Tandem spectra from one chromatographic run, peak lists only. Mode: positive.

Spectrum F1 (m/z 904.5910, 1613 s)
722.846 68
545.812 62
449.220 63
402.008 56
255.001 58
226.952 122
211.931 999
211.918 702
203.955 72
90.977 64
89.028 53

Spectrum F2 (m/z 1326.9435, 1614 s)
1138.837 45
1037.464 40
819.539 42
567.044 39
535.472 419
530.697 46
523.470 408
434.061 41
355.111 37
231.798 38
226.951 74
211.925 999
163.117 39
118.914 34

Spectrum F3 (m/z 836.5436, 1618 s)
300.135 46
226.952 173
223.827 42
211.929 999
211.917 290
195.091 37
175.843 44
174.024 39
151.053 42
120.895 46
118.888 41
94.090 49
80.013 35
72.948 40

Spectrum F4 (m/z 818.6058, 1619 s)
547.468 41
451.225 38
393.945 31
350.361 36
261.066 33
259.316 41
226.951 375
211.927 999
184.073 174
177.882 32
158.964 135
97.916 36
90.977 71
71.015 35
62.989 31

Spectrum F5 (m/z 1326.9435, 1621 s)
1020.049 73
742.871 79
712.778 168
712.716 114
660.982 61
535.472 999
523.472 799
401.917 63
329.931 62
260.260 64
234.208 59
226.952 97
158.964 57
123.075 54
108.869 63

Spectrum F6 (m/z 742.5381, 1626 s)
348.288 55
275.947 57
226.951 123
211.933 999
211.920 829
158.964 73
62.924 55

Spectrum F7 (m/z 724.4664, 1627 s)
722.013 46
503.127 48
393.694 45
361.815 48
335.824 48
250.313 49
211.959 46
211.937 247
211.925 999
211.900 190
211.878 57
211.868 61
155.946 40
140.053 45
68.058 46

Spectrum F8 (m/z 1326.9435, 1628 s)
971.327 30
732.813 30
712.750 57
584.670 28
535.472 859
523.472 999
398.996 29
397.298 32
364.284 30
336.369 30
334.203 29
226.951 104
174.827 27
158.964 43
154.114 30
146.135 27

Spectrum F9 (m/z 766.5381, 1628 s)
645.940 55
524.606 55
226.951 81
211.935 552
211.923 999
211.901 309
211.879 210
211.856 47
75.917 52

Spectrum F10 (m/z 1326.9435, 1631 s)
1174.051 31
712.782 48
712.723 47
535.472 999
523.472 983
523.430 49
317.714 32
255.902 26
254.246 29
226.951 157
187.197 27
138.164 27
123.153 27

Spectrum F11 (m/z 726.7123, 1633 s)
712.972 90
680.721 999
657.719 212
634.716 511
623.784 26
612.733 128
481.811 24
449.358 26
399.788 33
355.931 24
299.826 25
155.946 29
117.108 27
64.952 23

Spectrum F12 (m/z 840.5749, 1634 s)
712.112 47
712.046 50
644.766 244
626.753 161
551.711 26
546.788 999
528.777 180
329.199 26
310.727 24
197.179 21

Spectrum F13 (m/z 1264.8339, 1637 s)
1153.829 63
1078.919 56
832.583 49
687.076 53
578.818 446
480.842 999
382.866 92
362.320 48
353.271 43
324.750 45
246.876 42
225.067 45
218.942 54
211.933 617
211.922 781
211.901 317
211.880 312
205.228 42
164.987 43
120.966 88
105.047 44

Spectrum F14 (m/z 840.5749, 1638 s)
790.694 22
711.990 44
644.765 252
638.957 27
626.753 108
608.743 29
546.788 999
533.853 20
528.778 200
510.141 21
357.695 24
351.038 26
342.105 21
293.715 21
273.117 21
214.003 21
64.961 22

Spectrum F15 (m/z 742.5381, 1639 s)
732.432 55
712.796 174
708.913 61
546.788 999
546.746 76
528.777 781
517.957 56
510.766 61
501.414 55
431.881 53
411.279 56
359.301 58
297.049 54
293.223 50
76.898 62
74.873 50
74.049 47
64.937 55

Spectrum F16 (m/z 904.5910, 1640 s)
752.571 60
613.819 54
339.893 50
334.056 50
238.814 66
211.935 642
211.923 999
211.904 286
211.878 102
192.080 53
179.911 43
133.120 60
72.920 57

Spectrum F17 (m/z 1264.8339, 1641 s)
938.692 103
840.717 78
717.132 72
717.053 29
676.799 28
578.819 482
480.842 999
382.865 135
218.943 108
120.966 227

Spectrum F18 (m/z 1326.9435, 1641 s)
1275.063 64
1253.254 59
1152.259 62
1132.003 65
535.471 359
523.471 340
257.139 51
211.931 999
211.918 753
211.893 52
211.882 65
175.032 52
91.994 51

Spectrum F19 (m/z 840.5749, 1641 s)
712.053 200
644.825 58
644.766 116
626.755 71
560.362 54
546.788 999
528.779 127
479.406 62
345.054 59
325.176 58
226.036 48
92.970 56

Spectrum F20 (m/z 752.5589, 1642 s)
360.884 791
262.907 999
211.927 360

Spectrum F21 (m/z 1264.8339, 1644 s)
1036.667 30
938.694 97
840.718 41
828.781 24
717.126 109
578.819 482
480.843 999
382.866 137
218.943 132
120.966 201

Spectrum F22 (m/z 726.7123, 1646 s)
674.921 55
628.750 65
619.744 108
357.298 56
337.948 46
264.840 51
228.138 47
213.136 48
211.932 999
211.919 426
75.091 46
52.981 44

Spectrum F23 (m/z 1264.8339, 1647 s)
1237.030 23
1186.761 26
1036.672 24
938.694 92
840.722 48
717.139 66
717.067 49
652.721 25
578.820 468
556.565 24
480.843 999
438.173 23
382.866 134
218.943 88
199.082 23
190.836 21
120.966 185

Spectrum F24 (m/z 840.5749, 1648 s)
831.310 48
806.242 48
644.765 81
557.238 43
546.788 464
260.872 37
236.745 39
228.040 38
211.935 161
211.922 999
186.149 39
173.820 41
129.163 39
108.029 38
70.048 45
68.069 36
66.933 39

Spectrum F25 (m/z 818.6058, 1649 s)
766.202 21
712.690 73
622.781 25
524.806 999
506.796 148
475.815 20
330.224 20
159.129 22
142.856 20

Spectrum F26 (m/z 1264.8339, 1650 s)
1036.672 43
938.693 82
840.717 51
717.098 174
676.792 43
597.599 23
578.819 513
539.338 24
480.842 999
382.866 125
346.850 26
278.807 25
218.943 107
167.076 23
122.889 25
120.966 210

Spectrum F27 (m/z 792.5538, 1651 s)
727.606 40
597.739 38
589.936 39
440.844 41
405.011 35
360.172 35
298.364 42
290.788 41
211.931 999
211.918 188
191.772 40
62.943 43
62.054 37

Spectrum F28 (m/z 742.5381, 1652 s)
630.939 46
585.848 48
546.788 501
528.777 308
523.295 46
494.575 50
442.444 45
436.164 52
289.026 41
233.949 54
211.934 366
211.921 999
174.073 48
93.096 41
65.948 50

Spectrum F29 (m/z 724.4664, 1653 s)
709.457 59
702.199 53
570.461 55
508.245 69
333.876 54
274.246 55
211.932 999
211.919 587
189.850 54
186.876 57
71.103 67
68.099 53
68.016 55

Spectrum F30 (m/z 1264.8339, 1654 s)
1101.002 24
1050.113 25
1012.499 27
840.716 31
723.584 23
717.118 136
676.796 37
672.982 24
655.414 24
578.819 434
554.963 24
541.151 25
480.881 42
480.842 999
417.459 21
414.896 34
382.867 112
349.788 23
240.922 24
218.943 98
196.962 26
120.966 143

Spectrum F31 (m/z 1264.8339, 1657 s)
943.843 25
938.692 122
914.201 22
840.716 94
717.104 161
578.820 422
558.884 24
553.174 25
480.842 999
382.866 121
218.943 41
120.966 123

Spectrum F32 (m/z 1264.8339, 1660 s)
938.695 34
716.527 142
676.795 38
580.868 25
578.819 481
480.842 999
382.866 122
349.057 25
275.851 20
218.943 40
207.018 21
188.175 23
168.989 20
143.886 20
120.966 80
116.011 37
98.041 23

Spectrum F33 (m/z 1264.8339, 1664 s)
1231.857 30
1090.715 27
938.691 41
892.661 27
840.723 41
735.503 26
694.364 26
676.799 27
602.911 23
593.022 23
578.820 483
534.854 43
522.156 25
480.843 999
454.751 26
382.866 132
330.250 28
305.185 27
263.306 23
218.943 48
213.942 24
211.932 389
211.919 282
159.187 23
157.140 25
120.966 148

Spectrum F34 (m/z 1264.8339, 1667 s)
1228.345 30
1024.324 33
938.697 42
840.723 38
811.072 31
717.153 127
717.075 63
706.462 30
676.795 41
656.662 30
578.820 467
568.256 33
480.842 999
382.865 202
218.943 58
196.961 28
134.031 30
120.966 116
90.874 25

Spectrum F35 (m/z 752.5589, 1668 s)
734.350 20
451.153 22
401.463 20
377.701 23
369.924 22
361.929 22
360.884 722
262.907 999
234.000 23
211.926 589
74.103 23
62.942 23

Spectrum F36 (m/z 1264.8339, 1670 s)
963.128 33
924.442 32
717.164 133
717.089 47
578.819 563
509.114 29
480.842 999
479.941 31
425.335 35
382.866 146
382.811 30
378.296 30
273.163 28
218.943 47
207.916 28
120.966 113
102.998 28
96.114 27

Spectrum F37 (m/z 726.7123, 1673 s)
492.173 57
470.663 64
300.366 66
254.898 59
229.756 54
211.934 554
211.921 999
70.983 56

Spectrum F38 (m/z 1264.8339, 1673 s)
1174.133 29
717.131 169
578.820 440
480.843 999
382.866 106
275.080 27
250.017 26
223.888 25
218.943 94
181.866 30
166.080 28
120.966 55
120.118 24

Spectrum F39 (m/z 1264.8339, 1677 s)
1066.322 32
938.700 52
840.716 50
742.747 39
723.532 31
717.169 86
717.095 90
676.800 39
578.820 533
480.843 999
382.866 239
369.086 29
312.044 33
303.027 30
276.159 35
237.027 39
218.943 67
120.966 116

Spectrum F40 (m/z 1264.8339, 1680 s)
1166.287 35
1047.730 38
950.617 34
938.695 43
893.405 39
717.147 175
676.793 48
591.690 35
578.819 423
480.842 999
405.843 30
382.866 75
246.743 29
218.943 57
200.916 28
128.091 30
120.966 64
116.011 35

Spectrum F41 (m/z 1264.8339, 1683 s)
770.112 39
717.163 141
717.088 63
680.662 45
578.819 471
480.843 999
477.706 38
391.779 35
382.866 64
367.402 33
334.756 37
254.090 34
218.944 76
168.875 32
120.966 146

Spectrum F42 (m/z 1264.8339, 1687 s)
1032.940 36
982.802 34
938.685 47
797.958 35
716.548 144
716.475 67
578.818 523
480.842 999
402.354 34
382.866 76
227.225 29
218.942 44
216.081 32
120.966 148
88.005 32

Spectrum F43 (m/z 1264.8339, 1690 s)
998.411 46
612.826 50
578.818 664
496.718 38
480.842 999
451.327 42
382.866 240
259.310 39
218.944 58
211.933 603
211.920 496
202.000 40
188.941 43
120.966 74

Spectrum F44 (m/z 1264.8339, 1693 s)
840.720 45
717.099 269
602.715 38
578.818 570
480.842 999
392.423 45
382.865 69
218.944 40
180.134 39
128.889 39
120.966 168
115.960 40
114.141 36
111.909 36

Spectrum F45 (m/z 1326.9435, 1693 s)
926.767 37
729.885 49
718.485 42
550.115 39
382.825 40
211.926 999
118.013 34
97.890 31
97.872 30

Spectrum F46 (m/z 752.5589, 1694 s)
659.160 29
641.874 25
556.747 28
450.366 23
425.096 26
360.884 647
319.984 25
317.260 22
262.907 999
211.927 682
171.988 23
163.832 24
131.122 22
52.981 36

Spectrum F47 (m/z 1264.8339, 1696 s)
888.082 46
796.221 47
784.591 47
766.672 41
763.704 41
717.146 83
717.072 186
578.821 485
510.830 42
480.843 999
468.512 39
405.410 41
382.864 131
377.925 39
218.943 48
218.264 41
120.966 81

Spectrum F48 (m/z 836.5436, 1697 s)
826.770 69
678.199 70
644.214 66
360.425 63
226.226 62
211.935 738
211.922 999
185.225 58
175.935 59
132.891 59
71.052 70
63.005 55

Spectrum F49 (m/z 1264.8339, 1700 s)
999.793 49
977.627 42
717.150 127
717.077 151
640.325 42
578.818 458
497.742 48
480.842 999
382.866 94
321.891 40
209.966 42
188.193 39
120.966 153
103.061 40

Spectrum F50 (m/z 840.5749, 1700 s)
652.725 62
546.786 94
412.176 62
356.893 66
287.350 54
279.135 69
214.996 87
211.933 770
211.920 999
183.830 61
165.044 58
136.113 60
77.978 61
62.914 66

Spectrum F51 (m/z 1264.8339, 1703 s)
846.087 45
821.077 72
717.092 270
578.818 484
480.843 999
382.867 52
354.862 42
340.402 43
289.297 49
218.944 72
203.130 49
127.007 44
120.966 66
116.011 57

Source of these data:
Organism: Saccharomyces cerevisiae
Mass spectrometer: Q Exactive
Material: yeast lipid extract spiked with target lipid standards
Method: LC-MS PRM, Q Exactive HF, C18 reverse phase
Data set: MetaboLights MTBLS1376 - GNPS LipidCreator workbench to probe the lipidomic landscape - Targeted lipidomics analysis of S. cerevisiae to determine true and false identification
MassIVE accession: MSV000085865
